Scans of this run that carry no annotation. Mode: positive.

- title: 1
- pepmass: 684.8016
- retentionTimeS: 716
M/Z;Rel. Int.
671.4507;100
423.2631;91
539.3495;76
533.3250;69
671.1200;69
475.2876;66
481.2964;64
394.2431;63
510.3217;61
452.7920;60
417.2471;56
649.3918;52
394.7395;47

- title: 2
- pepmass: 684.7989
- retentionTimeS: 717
M/Z;Rel. Int.
670.7746;100
510.3320;80
423.2628;78
452.2809;72
671.7863;70
671.1247;68
649.4175;67
475.2982;65
481.3152;65
671.4514;58
559.5234;57
417.2440;53
200.1249;52
117.0903;50
533.3247;49
184.8890;47

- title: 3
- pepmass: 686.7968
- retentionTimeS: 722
M/Z;Rel. Int.
686.7955;100
452.2852;5
380.2484;5

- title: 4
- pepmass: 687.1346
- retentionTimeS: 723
M/Z;Rel. Int.
687.1328;100
685.4368;22
671.1226;5
438.2858;4
409.2681;3
447.2911;3
533.3199;3

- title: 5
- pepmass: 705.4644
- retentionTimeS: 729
M/Z;Rel. Int.
705.4625;100
539.3475;7
690.8021;7
481.3078;5
510.3243;5
533.3285;5
690.4647;5
394.2460;4
452.7846;4
452.2903;3
649.4222;3
591.3712;3
475.2905;3

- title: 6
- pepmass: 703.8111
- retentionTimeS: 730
M/Z;Rel. Int.
690.4559;100
690.1307;92
365.2292;73
690.8096;69
452.2911;62
423.2570;56
394.7446;54
475.3055;54
649.4200;50
510.8177;48
568.8771;47
510.3206;46
481.3033;41

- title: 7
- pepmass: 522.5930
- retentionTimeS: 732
M/Z;Rel. Int.
522.5956;100
520.5860;6

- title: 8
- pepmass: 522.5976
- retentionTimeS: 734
M/Z;Rel. Int.
522.5968;100
520.5804;8

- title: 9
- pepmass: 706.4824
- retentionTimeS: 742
M/Z;Rel. Int.
706.4841;100
409.7737;5

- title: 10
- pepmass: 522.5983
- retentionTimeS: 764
M/Z;Rel. Int.
522.5951;100
520.5818;10
270.3109;5
135.0027;3

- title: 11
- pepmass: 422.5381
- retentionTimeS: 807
M/Z;Rel. Int.
131.0007;100
149.0102;78
264.9080;30
167.0227;28
311.9457;25

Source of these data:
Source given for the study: food metagenome
Instrument: maXis
This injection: material: self caught fish; method: C18 RP-UHPLC, maXis Impact QTOF, positive mode; extract: ethanol; treatment: cooked
Title: Qiime2 Metabolomics Plugin - Tutorial - Categorical Data
